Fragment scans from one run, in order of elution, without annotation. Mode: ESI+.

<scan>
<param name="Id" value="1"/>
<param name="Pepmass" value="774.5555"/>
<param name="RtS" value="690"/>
<productMz>87.034 150.107 157.139 215.172 233.187 248.172 291.230 318.997 357.240 371.260 375.247 380.256 389.269 395.269 410.302 453.317 482.333 520.016 525.369 554.890 593.400 628.462 679.483 709.489 725.519 725.753 725.858 726.191 726.522 726.674 726.864 727.505 737.525 755.202 772.344 774.554</productMz>
<RelativeIntensity>37 36 37 36 46 37 52 38 36 57 46 85 48 45 37 50 61 42 73 47 43 37 55 55 133 38 271 247 104 36 81 44 48 43 42 999</RelativeIntensity>
</scan>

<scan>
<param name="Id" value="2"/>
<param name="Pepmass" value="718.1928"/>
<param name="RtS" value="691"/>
<productMz>108.090 157.124 175.139 233.183 331.226 342.233 351.238 371.254 380.257 380.764 389.266 390.265 400.793 409.283 409.784 410.284 438.304 438.808 447.309 448.310 467.324 467.832 496.344 496.848 503.338 505.351 506.360 525.368 525.870 526.372 563.398 583.407 583.914 612.426 621.433 699.501</productMz>
<RelativeIntensity>285 305 266 358 300 264 486 315 628 296 656 305 283 418 441 279 315 616 554 383 667 451 748 296 247 328 415 999 541 253 358 277 258 281 275 281</RelativeIntensity>
</scan>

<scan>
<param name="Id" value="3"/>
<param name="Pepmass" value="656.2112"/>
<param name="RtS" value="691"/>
<productMz>158.102 173.108 176.139 322.696 339.117 349.202 351.254 388.261 389.255 390.262 396.277 402.795 417.786 438.315 453.810 454.310 455.306 462.118 468.320 489.161 489.329 490.329 493.670 496.349 505.851 517.371 541.846 544.817 548.866 554.890 555.893 563.392 590.390 600.393 634.434 656.208</productMz>
<RelativeIntensity>413 465 382 356 335 361 387 397 345 335 335 460 335 392 335 340 423 350 376 345 753 471 356 340 361 387 397 340 387 523 350 586 340 403 586 999</RelativeIntensity>
</scan>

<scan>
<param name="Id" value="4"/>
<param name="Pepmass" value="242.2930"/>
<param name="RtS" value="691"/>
<productMz>63.950 75.982 100.057 100.116 100.958 116.976 126.975 127.960 128.146 130.158 131.167 133.980 140.977 142.164 143.168 148.971 182.198 184.213 185.216 186.116 186.229 198.224 208.893 225.147 228.897 242.295</productMz>
<RelativeIntensity>96 95 81 245 101 59 51 69 100 67 83 96 51 999 142 71 64 89 74 52 307 79 91 74 52 351</RelativeIntensity>
</scan>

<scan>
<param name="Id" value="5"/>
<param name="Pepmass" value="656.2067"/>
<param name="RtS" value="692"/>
<productMz>117.094 144.081 148.995 161.123 208.140 226.958 245.168 249.012 269.122 275.176 316.208 330.181 331.200 377.219 380.260 389.278 407.265 408.777 453.019 461.305 467.832 473.987 496.867 505.322 506.834 555.409 577.403 597.394 611.047 639.441 649.042 654.243 656.208</productMz>
<RelativeIntensity>181 188 245 164 166 155 155 157 152 181 164 159 181 150 188 271 185 157 171 164 245 162 152 166 164 262 155 169 219 171 171 162 999</RelativeIntensity>
</scan>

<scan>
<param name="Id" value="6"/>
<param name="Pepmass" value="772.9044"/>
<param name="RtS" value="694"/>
<productMz>157.111 157.130 175.139 186.129 344.224 366.743 409.275 409.786 438.298 453.313 467.839 481.328 489.339 496.351 496.829 505.354 510.852 511.356 512.362 547.879 569.397 583.423 593.405 598.424 651.449 679.482 725.519 725.856 726.190 726.522 726.848 727.217</productMz>
<RelativeIntensity>61 65 112 65 84 61 97 91 89 91 74 67 74 67 80 99 66 85 66 74 78 65 73 70 75 74 640 999 469 277 87 72</RelativeIntensity>
</scan>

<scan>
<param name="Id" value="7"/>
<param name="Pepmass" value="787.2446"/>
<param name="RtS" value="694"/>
<productMz>157.131 175.146 328.212 339.241 366.234 389.263 438.302 438.369 439.305 445.290 446.801 453.800 460.316 467.318 487.855 496.350 504.961 521.339 525.369 533.368 547.378 554.396 562.393 563.382 591.407 612.429 634.447 674.690 679.483 725.516 737.529 740.192 740.531 740.881 753.506 778.281</productMz>
<RelativeIntensity>341 436 276 261 265 432 614 258 269 523 378 287 265 334 261 410 316 316 312 381 320 261 349 258 458 305 341 309 381 414 320 999 280 334 345 349</RelativeIntensity>
</scan>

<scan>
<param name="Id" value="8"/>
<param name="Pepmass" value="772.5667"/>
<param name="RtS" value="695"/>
<productMz>117.095 215.151 259.179 351.236 375.247 389.264 395.271 424.290 431.280 438.295 447.305 451.335 453.809 467.324 467.830 482.327 482.825 491.333 511.354 511.849 525.371 525.885 535.367 540.377 554.391 569.382 679.481 725.523 725.853 726.188 726.299 726.521 726.856 737.530 769.546 769.873</productMz>
<RelativeIntensity>200 128 84 95 104 90 85 220 96 110 114 93 116 165 97 100 133 112 163 107 136 87 105 93 127 136 92 999 953 479 85 390 256 153 91 111</RelativeIntensity>
</scan>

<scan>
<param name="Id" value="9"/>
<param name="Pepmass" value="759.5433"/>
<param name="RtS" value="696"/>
<productMz>117.096 186.133 233.182 262.845 302.222 325.236 344.722 350.244 351.244 374.246 375.257 389.266 390.271 409.269 409.297 431.292 433.154 447.304 467.327 467.831 489.843 547.371 547.891 583.921 605.924 607.421 679.497 703.743 704.561 713.502 725.857 737.549 740.246 740.544 744.493 759.540</productMz>
<RelativeIntensity>101 43 60 40 39 42 42 41 59 45 57 48 42 68 40 59 43 55 66 74 46 66 61 48 42 44 52 41 44 43 43 49 57 55 40 999</RelativeIntensity>
</scan>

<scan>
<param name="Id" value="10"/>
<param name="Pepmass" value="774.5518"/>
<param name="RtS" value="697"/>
<productMz>117.094 157.108 175.136 186.128 331.222 361.231 366.742 380.254 389.256 395.258 409.276 424.287 424.785 439.318 447.304 467.319 489.335 491.337 505.352 511.860 518.351 535.368 540.367 554.909 583.404 621.442 627.438 627.927 656.473 725.518 725.854 726.186 726.519 726.852 774.554</productMz>
<RelativeIntensity>30 32 27 29 26 29 30 28 41 33 36 37 25 34 33 60 33 31 35 25 30 29 30 25 28 31 46 33 27 94 125 165 91 34 999</RelativeIntensity>
</scan>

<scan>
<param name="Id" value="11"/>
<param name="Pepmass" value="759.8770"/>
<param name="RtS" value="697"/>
<productMz>175.140 331.236 373.246 375.247 380.257 389.260 402.263 404.279 409.282 409.769 451.300 460.313 467.321 467.820 489.339 489.843 496.351 518.362 525.366 525.901 547.379 605.422 663.443 665.472 692.297 728.511 740.221 740.529 740.879 742.556 749.234 754.101 755.314 755.554 759.876</productMz>
<RelativeIntensity>29 44 40 38 42 47 55 28 42 32 28 70 40 51 42 48 34 44 50 30 35 44 35 28 32 34 47 53 34 31 34 31 32 28 999</RelativeIntensity>
</scan>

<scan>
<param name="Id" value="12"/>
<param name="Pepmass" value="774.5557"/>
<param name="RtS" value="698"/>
<productMz>99.083 117.095 157.108 157.129 366.238 389.262 394.257 395.270 396.262 438.305 454.313 460.309 467.323 477.328 482.338 482.833 489.340 496.342 496.846 505.367 511.350 511.860 516.364 540.373 547.381 569.391 598.418 621.459 725.521 725.855 726.183 726.516 726.863 737.518 744.869 774.554</productMz>
<RelativeIntensity>44 55 32 46 39 65 35 38 39 117 53 57 44 39 41 38 34 40 44 32 60 32 42 70 36 44 34 41 135 49 93 61 36 51 35 999</RelativeIntensity>
</scan>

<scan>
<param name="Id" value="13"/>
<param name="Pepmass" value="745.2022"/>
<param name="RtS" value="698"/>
<productMz>117.093 157.108 215.152 273.190 351.237 380.250 400.267 409.281 410.284 429.288 429.805 438.305 442.965 447.301 467.324 492.102 495.826 496.355 505.355 525.365 612.433 619.420 641.439 703.754 706.562 716.255 725.518 725.856 726.196 726.525 726.869 729.772 737.533 741.190 741.537 745.200</productMz>
<RelativeIntensity>92 57 90 74 104 99 76 61 55 71 75 157 70 54 75 58 52 105 52 81 81 72 53 74 57 57 312 236 351 95 117 56 82 58 66 999</RelativeIntensity>
</scan>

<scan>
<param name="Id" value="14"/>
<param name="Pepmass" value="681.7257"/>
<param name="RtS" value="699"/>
<productMz>97.068 157.148 172.112 173.102 259.171 273.915 313.210 333.190 339.226 347.208 352.722 380.749 381.238 391.767 409.285 424.275 431.765 446.800 460.994 461.298 461.801 466.319 507.331 511.329 531.882 548.371 556.398 570.372 584.904 597.899 611.401 613.911 636.477 638.437 649.954 681.727</productMz>
<RelativeIntensity>124 111 113 136 124 111 142 132 131 204 113 121 124 136 168 200 147 177 131 116 126 123 165 136 119 177 118 110 124 124 124 111 116 157 111 999</RelativeIntensity>
</scan>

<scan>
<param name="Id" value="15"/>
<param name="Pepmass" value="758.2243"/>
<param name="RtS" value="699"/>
<productMz>157.111 177.130 244.179 306.203 313.718 375.249 402.264 409.283 431.301 431.799 433.297 434.296 438.297 447.314 460.320 460.825 467.329 489.341 489.832 491.332 496.340 496.853 505.356 517.859 525.368 525.867 526.367 547.377 576.412 612.432 679.491 737.530</productMz>
<RelativeIntensity>515 330 312 312 334 473 999 357 402 402 421 327 387 409 406 484 402 473 597 409 507 612 458 390 319 398 413 451 500 342 443 608</RelativeIntensity>
</scan>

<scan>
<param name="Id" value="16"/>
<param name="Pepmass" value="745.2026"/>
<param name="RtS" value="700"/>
<productMz>117.095 157.108 157.126 186.139 351.234 380.259 409.278 409.783 429.302 438.301 439.310 447.305 467.320 467.820 488.340 496.346 516.351 525.877 526.359 554.398 554.893 563.392 583.417 612.439 621.441 641.452 703.989 714.728 725.522 725.850 726.185 726.509 726.865 737.530 740.510 745.202</productMz>
<RelativeIntensity>48 35 43 33 35 50 101 65 36 83 44 55 46 49 33 43 38 39 56 63 44 55 48 43 46 33 34 38 150 156 119 44 50 64 39 999</RelativeIntensity>
</scan>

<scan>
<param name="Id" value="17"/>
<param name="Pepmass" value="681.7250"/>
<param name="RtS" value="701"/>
<productMz>107.975 117.094 166.102 166.130 187.117 202.124 233.185 263.168 322.217 328.219 400.781 409.287 411.280 417.277 424.287 445.970 459.987 468.300 475.316 518.365 540.383 570.892 571.391 577.327 584.401 641.432 642.449 663.981 665.447 676.995 681.724</productMz>
<RelativeIntensity>234 234 215 224 250 212 221 288 228 209 259 360 228 231 373 221 269 307 212 275 398 335 329 212 234 253 228 266 221 247 999</RelativeIntensity>
</scan>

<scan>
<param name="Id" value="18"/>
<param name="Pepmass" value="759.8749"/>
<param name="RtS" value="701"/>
<productMz>99.082 117.093 175.144 215.152 277.211 335.245 342.231 371.252 373.243 380.260 402.774 409.273 429.298 431.786 433.287 438.307 438.802 460.321 460.821 467.834 489.333 496.349 505.347 518.856 525.368 548.390 554.891 576.900 605.921 612.425 634.965 718.189 723.502 725.867 737.530 759.874</productMz>
<RelativeIntensity>28 31 38 24 25 28 22 22 23 38 28 29 27 24 21 33 28 31 26 24 36 26 37 28 36 23 23 25 31 21 25 26 35 23 41 999</RelativeIntensity>
</scan>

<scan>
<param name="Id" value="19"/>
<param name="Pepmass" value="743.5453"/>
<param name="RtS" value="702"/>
<productMz>115.078 117.093 175.134 186.133 331.218 351.235 371.255 380.255 380.758 389.265 400.270 409.276 437.788 438.302 438.793 447.305 467.832 496.348 497.353 505.346 525.370 554.389 563.398 583.403 612.428 621.439 679.477 680.490 737.520 740.194 740.249 740.524 740.606 740.767 740.859 741.186</productMz>
<RelativeIntensity>392 732 435 465 448 580 399 643 580 564 531 999 412 712 564 646 570 735 445 544 735 396 527 389 415 435 478 501 538 554 382 488 396 425 653 392</RelativeIntensity>
</scan>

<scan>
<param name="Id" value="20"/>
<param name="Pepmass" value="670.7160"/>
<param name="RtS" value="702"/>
<productMz>202.007 297.192 310.747 330.898 344.222 388.254 388.752 392.934 402.768 410.777 423.294 424.287 447.289 449.281 475.311 483.830 489.839 496.346 504.333 511.338 525.353 526.679 540.356 577.384 633.793 635.776 636.438 642.446 642.924 656.449 667.421 667.951 668.143 668.428 668.482 670.713</productMz>
<RelativeIntensity>172 165 176 160 185 204 197 158 176 155 204 167 264 218 165 165 167 162 162 213 167 162 197 271 181 204 260 287 165 185 199 172 188 280 165 999</RelativeIntensity>
</scan>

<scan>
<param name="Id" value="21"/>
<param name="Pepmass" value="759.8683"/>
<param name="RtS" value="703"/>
<productMz>117.095 157.108 157.126 215.151 233.180 244.170 322.212 351.733 364.247 373.243 373.743 380.250 389.257 409.282 431.294 433.284 438.293 448.312 460.313 467.319 489.336 489.838 496.340 505.346 518.355 525.359 525.874 547.880 549.372 554.389 576.396 584.412 665.462 679.472 737.521 759.869</productMz>
<RelativeIntensity>18 22 30 20 19 18 20 19 17 24 18 30 24 32 28 20 33 20 39 37 21 26 27 18 23 21 17 23 24 19 33 19 27 30 22 999</RelativeIntensity>
</scan>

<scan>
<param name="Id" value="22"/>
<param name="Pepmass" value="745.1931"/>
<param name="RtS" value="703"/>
<productMz>117.094 175.135 186.129 313.206 351.234 371.245 380.258 380.758 389.264 408.272 409.275 410.282 429.285 438.295 438.797 447.304 467.320 467.826 487.841 496.339 496.843 505.349 525.362 525.857 545.365 554.385 612.421 612.923 621.430 622.438 679.474 680.485 726.190 737.516 745.193</productMz>
<RelativeIntensity>26 43 29 30 44 19 31 20 52 19 35 24 21 41 55 83 32 33 20 40 28 25 65 35 19 43 21 23 29 19 38 22 21 44 999</RelativeIntensity>
</scan>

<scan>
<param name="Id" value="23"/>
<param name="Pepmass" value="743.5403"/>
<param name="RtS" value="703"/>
<productMz>117.091 157.125 175.138 186.128 322.205 331.213 342.217 351.236 380.252 389.263 400.272 409.276 409.773 438.297 447.303 466.318 467.319 467.817 495.331 496.337 505.345 525.356 525.865 554.385 583.406 612.926 621.432 679.472 680.479 737.512 740.011 740.187 740.259 740.517 741.276 741.522</productMz>
<RelativeIntensity>357 550 270 353 256 300 276 311 576 999 305 368 291 561 510 280 539 557 326 567 366 434 394 361 372 291 298 504 254 567 344 473 453 567 357 270</RelativeIntensity>
</scan>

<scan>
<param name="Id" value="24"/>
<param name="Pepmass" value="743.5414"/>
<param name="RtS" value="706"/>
<productMz>117.094 175.135 215.147 233.181 273.192 302.215 313.203 331.217 351.733 380.255 380.753 389.257 409.272 409.776 410.274 429.291 437.287 438.297 438.797 447.304 467.316 467.824 496.341 496.843 497.342 505.342 525.860 554.383 563.390 564.393 583.404 584.401 621.437 679.475 680.473 737.521</productMz>
<RelativeIntensity>414 291 290 366 290 401 290 359 345 640 301 744 999 326 295 355 301 876 539 989 951 460 688 487 521 815 476 560 452 343 372 433 395 452 378 679</RelativeIntensity>
</scan>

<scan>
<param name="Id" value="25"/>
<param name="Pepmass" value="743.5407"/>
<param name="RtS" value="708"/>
<productMz>117.092 175.136 186.127 197.117 215.150 244.173 313.201 351.233 371.248 380.254 380.756 389.263 400.775 409.275 409.777 429.295 438.297 438.795 447.300 458.319 466.310 467.316 467.817 496.340 496.842 505.343 525.361 525.860 554.382 563.385 583.908 613.435 621.434 670.960 679.475 737.522</productMz>
<RelativeIntensity>521 457 461 278 306 315 407 338 347 673 515 770 269 856 452 318 907 455 732 301 332 999 413 692 340 598 332 307 446 517 327 294 621 295 715 480</RelativeIntensity>
</scan>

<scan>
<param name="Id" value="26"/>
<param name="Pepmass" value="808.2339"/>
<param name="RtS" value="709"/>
<productMz>87.051 117.093 201.049 201.131 331.212 359.727 373.237 405.249 446.296 446.800 503.330 504.854 522.868 525.888 569.400 575.378 648.973 649.475 695.471 737.022 741.839 744.880 745.186 750.836 759.518 759.554 759.865 760.197 760.531 761.558 763.522 766.025 790.482 799.765 804.455 808.234</productMz>
<RelativeIntensity>130 128 104 134 164 108 102 108 111 114 134 108 105 114 114 107 117 105 104 108 107 184 168 122 165 253 192 175 113 156 133 117 116 175 104 999</RelativeIntensity>
</scan>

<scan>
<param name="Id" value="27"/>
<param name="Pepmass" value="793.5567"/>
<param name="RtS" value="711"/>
<productMz>100.087 115.078 172.108 197.120 205.149 247.831 263.016 286.786 309.191 320.881 389.254 424.303 453.313 453.803 460.302 467.319 482.322 495.852 496.336 511.339 539.348 540.362 540.865 605.828 715.502 729.261 742.663 744.858 745.194 745.531 745.787 745.858 746.482 746.539 770.881 793.557</productMz>
<RelativeIntensity>86 88 68 76 106 72 71 72 67 72 92 68 103 68 72 104 175 69 119 89 79 87 108 90 68 72 79 361 624 300 77 168 70 151 72 999</RelativeIntensity>
</scan>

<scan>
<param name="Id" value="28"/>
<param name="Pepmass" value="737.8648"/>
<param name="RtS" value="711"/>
<productMz>115.077 117.094 157.109 175.137 186.129 215.147 234.178 302.208 322.214 342.227 351.226 371.248 380.251 380.659 380.760 389.262 390.268 409.275 409.779 429.298 437.281 438.294 438.798 447.304 466.314 467.321 467.831 495.834 496.344 525.364 545.873 554.385 563.389 613.431 621.428 680.470</productMz>
<RelativeIntensity>276 460 293 391 348 341 224 274 259 228 363 228 213 295 217 287 198 558 271 213 245 688 254 999 219 708 259 226 360 571 250 408 274 195 250 202</RelativeIntensity>
</scan>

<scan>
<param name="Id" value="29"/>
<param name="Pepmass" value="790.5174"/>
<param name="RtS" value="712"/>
<productMz>115.079 173.124 179.126 181.178 223.813 307.188 342.235 344.246 344.903 371.244 375.233 389.255 395.256 409.271 415.282 429.796 431.792 447.303 453.297 482.323 547.876 584.408 593.405 603.418 612.415 739.919 740.519 742.181 744.186 744.857 745.194 745.526 745.856 746.190 746.514 746.860</productMz>
<RelativeIntensity>114 96 103 109 109 100 116 110 121 97 97 199 113 143 104 100 170 124 166 134 107 103 154 100 117 97 106 107 119 629 860 999 492 504 116 99</RelativeIntensity>
</scan>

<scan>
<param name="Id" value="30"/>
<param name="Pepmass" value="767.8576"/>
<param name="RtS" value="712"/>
<productMz>162.999 274.330 291.090 401.107 409.275 430.180 430.307 706.507 708.992 718.233 725.315 729.234 739.562 741.044 741.726 743.996 744.359 744.682 744.855 745.195 745.526 745.618 745.724 745.859 746.197 747.329 747.492 752.261 764.208 764.332 764.528 765.203 765.445 765.773 765.877 766.279</productMz>
<RelativeIntensity>91 114 110 101 109 112 96 91 102 97 132 99 124 105 91 101 112 91 608 999 777 119 112 409 171 112 112 112 173 110 171 115 112 101 101 102</RelativeIntensity>
</scan>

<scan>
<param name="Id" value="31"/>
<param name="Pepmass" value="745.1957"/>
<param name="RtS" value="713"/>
<productMz>117.094 175.140 186.129 244.173 313.205 331.217 342.228 351.738 380.255 380.756 389.262 409.278 409.778 438.298 438.800 447.304 467.321 467.827 496.342 496.846 505.351 525.365 525.867 554.390 554.886 563.393 583.409 612.429 621.433 641.446 670.471 679.481 680.474 737.519 738.524 745.198</productMz>
<RelativeIntensity>24 27 19 18 18 15 13 18 27 16 20 38 22 39 18 38 32 14 39 28 28 22 17 22 15 18 14 19 16 21 13 18 15 34 14 999</RelativeIntensity>
</scan>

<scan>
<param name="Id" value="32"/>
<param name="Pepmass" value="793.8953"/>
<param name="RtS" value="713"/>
<productMz>79.058 118.096 143.094 157.107 158.969 201.140 204.097 273.186 342.728 361.233 366.235 393.252 402.272 419.268 424.279 452.307 483.829 496.333 502.351 511.349 525.874 569.399 569.900 598.417 598.906 605.937 612.431 731.428 744.862 745.197 745.531 745.867 746.185 751.204 782.323 793.896</productMz>
<RelativeIntensity>68 58 57 50 51 52 53 51 51 112 83 53 51 58 80 61 73 70 56 54 57 68 113 56 56 72 79 54 230 422 337 157 93 51 53 999</RelativeIntensity>
</scan>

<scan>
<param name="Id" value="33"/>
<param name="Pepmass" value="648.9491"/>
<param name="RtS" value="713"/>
<productMz>57.013 108.088 315.197 319.174 328.205 350.732 351.239 359.404 380.256 399.180 417.773 438.808 445.378 460.819 462.118 474.655 489.320 489.675 490.319 490.815 513.273 519.339 519.856 526.369 533.364 533.855 547.380 553.883 554.379 566.038 569.376 606.404 623.756 641.446 647.441 648.947</productMz>
<RelativeIntensity>159 196 179 150 148 131 135 131 129 140 135 137 133 146 135 155 142 140 140 150 133 142 140 148 273 142 140 131 157 144 144 166 168 157 159 999</RelativeIntensity>
</scan>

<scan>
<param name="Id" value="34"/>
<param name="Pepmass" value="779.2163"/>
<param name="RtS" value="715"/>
<productMz>79.065 157.135 175.138 186.125 376.885 384.098 409.279 431.791 433.270 438.300 460.315 467.316 489.352 489.549 489.834 509.381 516.358 525.372 546.382 547.365 554.389 576.880 611.928 625.442 634.941 641.957 707.007 725.506 725.843 759.525 759.836 759.885 760.537 760.888 774.272 779.221</productMz>
<RelativeIntensity>81 77 81 150 78 76 150 77 87 142 133 144 110 86 82 86 82 111 83 82 80 86 81 77 80 76 81 85 86 158 81 159 82 95 107 999</RelativeIntensity>
</scan>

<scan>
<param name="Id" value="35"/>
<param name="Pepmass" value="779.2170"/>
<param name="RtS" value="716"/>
<productMz>108.088 157.119 179.119 235.029 261.147 373.249 393.221 400.285 402.266 409.775 431.285 438.298 439.266 467.322 496.856 505.346 518.339 525.351 532.832 547.878 563.397 607.418 612.463 665.460 680.439 700.014 707.222 721.505 723.506 725.517 725.799 728.995 737.515 760.216 776.762 779.216</productMz>
<RelativeIntensity>80 63 58 56 61 89 57 56 89 99 101 56 58 66 73 71 56 64 60 67 105 64 62 74 58 57 60 74 67 62 59 58 68 63 152 999</RelativeIntensity>
</scan>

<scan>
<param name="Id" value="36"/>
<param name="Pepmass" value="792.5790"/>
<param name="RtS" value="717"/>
<productMz>146.914 157.125 186.131 201.146 206.147 244.168 263.195 293.188 295.214 322.211 331.218 351.734 371.251 395.761 424.292 424.784 438.295 482.129 516.354 525.861 540.362 574.427 583.407 621.425 627.451 643.432 656.987 729.478 737.527 744.129 744.859 745.198 745.529 745.865 754.807 779.692</productMz>
<RelativeIntensity>149 225 166 119 115 110 121 112 115 113 116 115 110 116 183 118 141 116 133 123 154 119 126 140 191 113 133 126 129 149 659 999 642 487 115 112</RelativeIntensity>
</scan>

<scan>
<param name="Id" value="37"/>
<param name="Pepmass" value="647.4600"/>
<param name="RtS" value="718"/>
<productMz>117.091 132.993 187.951 215.155 293.194 319.183 328.205 351.205 362.247 366.254 391.932 417.269 432.793 438.320 444.962 450.971 460.810 482.316 491.339 496.341 496.369 496.840 511.841 525.339 548.864 564.402 577.389 590.006 624.898 643.905</productMz>
<RelativeIntensity>575 636 610 619 699 636 619 610 583 575 734 557 760 583 557 963 557 601 787 566 575 575 601 566 645 557 999 654 583 716</RelativeIntensity>
</scan>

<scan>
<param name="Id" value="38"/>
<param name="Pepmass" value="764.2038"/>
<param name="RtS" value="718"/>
<productMz>115.070 165.110 197.121 206.141 285.159 289.205 294.159 302.208 389.084 409.270 429.790 438.296 438.788 447.300 454.439 496.854 505.334 525.363 525.866 526.845 554.377 555.389 583.394 583.915 642.962 679.477 704.992 706.682 707.723 719.004 744.853 745.200 745.542 745.867 760.889 764.211</productMz>
<RelativeIntensity>100 99 104 102 99 118 99 116 97 149 112 97 104 145 104 106 100 99 149 100 213 119 145 131 163 122 109 137 127 115 348 411 257 188 109 999</RelativeIntensity>
</scan>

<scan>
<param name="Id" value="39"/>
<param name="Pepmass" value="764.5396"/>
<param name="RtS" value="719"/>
<productMz>115.079 117.098 158.968 175.136 197.121 262.211 314.210 342.231 407.920 410.780 421.294 429.297 437.238 442.947 447.297 467.317 495.340 496.336 496.839 497.345 525.870 583.399 632.458 641.469 671.474 680.489 685.221 699.487 728.487 737.511 743.957 744.849 745.196 745.286 745.524 764.545</productMz>
<RelativeIntensity>74 89 64 158 66 66 63 64 74 74 64 63 68 65 62 148 72 149 69 80 111 104 70 69 67 70 71 74 66 87 69 72 127 71 65 999</RelativeIntensity>
</scan>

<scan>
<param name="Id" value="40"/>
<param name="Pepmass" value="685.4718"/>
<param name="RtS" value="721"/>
<productMz>140.075 177.117 180.108 197.116 201.133 333.192 359.222 371.755 380.242 383.171 388.749 409.265 421.285 424.779 432.299 438.809 446.291 449.868 460.292 462.298 468.278 474.327 475.176 480.303 487.128 497.840 508.668 511.351 519.359 525.365 526.347 533.361 622.408 650.420 685.465</productMz>
<RelativeIntensity>138 222 155 140 123 127 159 148 133 119 180 135 140 131 154 127 146 144 140 121 136 136 135 195 129 195 121 138 129 138 245 163 121 123 999</RelativeIntensity>
</scan>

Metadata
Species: Mus musculus
MS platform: maXis
Sample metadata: treatment stage: Post-treatment; treatment: drinking water only (control); time: day after treatment: d12; material: feces; method: C18 reverse phase, positive ESI LC-MS/MS
